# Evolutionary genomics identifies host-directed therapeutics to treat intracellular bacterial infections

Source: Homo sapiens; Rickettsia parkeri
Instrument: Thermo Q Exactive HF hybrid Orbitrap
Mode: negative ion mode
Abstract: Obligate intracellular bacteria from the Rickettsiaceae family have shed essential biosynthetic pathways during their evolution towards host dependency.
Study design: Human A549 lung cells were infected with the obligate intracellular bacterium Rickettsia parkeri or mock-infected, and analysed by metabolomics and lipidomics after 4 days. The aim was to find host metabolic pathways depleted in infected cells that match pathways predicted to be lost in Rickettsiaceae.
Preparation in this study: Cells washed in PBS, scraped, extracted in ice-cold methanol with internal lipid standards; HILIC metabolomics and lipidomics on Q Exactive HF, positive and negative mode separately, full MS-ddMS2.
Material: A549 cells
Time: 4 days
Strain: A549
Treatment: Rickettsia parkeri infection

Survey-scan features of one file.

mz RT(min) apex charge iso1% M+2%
568.4949 5.27 4.6e6 1 41 -
554.4794 5.27 2.8e6 1 36 -
763.5983 5.30 6.5e6 1 44 15
799.5620 5.30 4.6e6 - - -
749.5830 5.30 3.9e6 1 56 12
1548.1215 5.30 2.6e6 1 81 60
720.4986 5.31 2.2e7 1 45 12
875.5673 5.31 4.6e6 1 69 -
790.5618 5.31 9.3e7 1 46 14
776.5462 5.31 5.5e7 1 48 12
812.5462 5.31 3.3e7 1 52 15
838.5615 5.31 1.1e7 1 50 -
773.5468 5.31 9.7e6 1 26 11
786.5305 5.31 9.5e6 1 42 83
760.5149 5.31 8.5e6 1 44 23
716.5251 5.31 2.3e6 1 41 -
810.5302 5.31 1.7e6 1 51 -
866.5935 5.32 3.3e6 1 56 -
1522.1042 5.33 2.7e6 1 96 49
863.5670 5.33 3.7e7 1 52 17
746.5121 5.33 7.2e6 1 47 14
758.5799 5.33 3.7e6 1 48 15
852.5776 5.33 2.1e6 1 56 -
827.5653 5.33 1.9e6 - - -
816.5776 5.37 4.6e7 1 51 -
802.5618 5.37 2.9e7 - - -
688.4932 5.37 1.4e7 1 38 10
594.5110 5.37 5.9e6 1 42 10
580.4952 5.37 3.8e6 1 39 8
597.4857 5.37 1.8e6 1 45 -
803.5650 5.39 1.3e7 - - -
818.5839 5.39 6.8e6 - - -
1546.1065 5.39 2.1e6 1 85 -
901.5829 5.40 1.8e7 1 53 15
788.5463 5.41 1.3e8 1 47 -
748.5519 5.42 2.2e6 1 44 -
738.5094 5.43 2.1e7 1 48 12
636.2783 5.43 1.2e7 1 30 7
778.5608 5.45 1.9e6 1 48 -
889.5829 5.46 2.9e7 1 52 17
828.5772 5.46 7.5e6 1 54 -
842.5931 5.47 1.2e7 1 49 16
850.5984 5.47 2.0e6 1 50 -
775.5498 5.48 1.4e7 1 57 -
764.5248 5.51 3.5e7 1 48 13
750.5666 5.51 7.7e6 1 43 11
736.5515 5.51 4.8e6 1 43 13
594.5111 5.51 2.5e6 1 40 9
863.5663 5.52 3.7e6 1 56 21
811.6214 5.52 2.7e6 1 52 15
797.6055 5.52 1.7e6 1 43 14
746.5145 5.54 5.0e7 1 47 13
804.5764 5.54 7.5e6 1 46 13
824.5829 5.54 3.5e6 1 64 -
810.5671 5.54 2.1e6 1 50 -
714.5092 5.56 2.4e7 1 43 11
901.5827 5.56 1.8e6 1 54 -
696.4985 5.57 1.7e7 1 44 11
814.5612 5.59 9.6e6 - - -
850.5982 5.59 1.8e6 1 64 -
367.3580 5.59 1.4e7 1 28 4
393.3740 5.59 1.1e7 1 29 5
772.5299 5.59 9.3e6 1 52 11
760.5501 5.60 4.9e6 1 48 -
830.5924 5.60 3.5e6 - - -
774.5676 5.61 7.7e6 1 47 -
582.5110 5.61 2.6e6 1 38 7
568.4951 5.61 1.7e6 1 39 13
815.5651 5.62 4.6e6 - - -
854.5918 5.63 1.8e6 - - -
772.2680 5.64 1.8e6 1 35 -
831.5967 5.64 1.8e6 - - -
826.5988 5.65 9.9e6 1 49 5
812.5830 5.65 6.0e6 1 52 -
800.5828 5.66 2.6e6 1 44 -
852.6140 5.68 4.5e6 1 52 8
838.5984 5.68 2.9e6 1 51 -
776.5823 5.70 3.0e7 1 45 -
762.5668 5.70 2.0e7 1 47 12
759.5673 5.70 2.5e6 1 50 11
915.5987 5.71 2.6e7 1 57 18
778.5901 5.72 3.9e6 - - -
1440.0810 5.72 3.3e6 1 95 45
722.5145 5.74 2.1e8 1 45 12
1446.0333 5.74 5.5e6 1 102 44
802.5983 5.76 7.8e6 1 48 12
788.5831 5.76 4.7e6 1 35 -
752.5239 5.77 2.6e6 1 51 -
1456.0749 5.77 1.8e6 1 91 53
792.5776 5.80 3.7e7 1 47 13
778.5621 5.80 2.2e7 1 49 13
840.5770 5.80 7.1e6 1 50 -
775.5657 5.80 5.9e6 - - -
516.4060 5.80 5.1e6 1 37 7
774.5696 5.80 4.1e6 - - -
868.6089 5.80 3.7e6 1 49 -
854.5921 5.80 2.4e6 1 55 -
473.4001 5.81 5.3e7 1 35 6
519.4058 5.81 8.2e6 1 34 8
533.4219 5.81 1.9e6 1 33 -
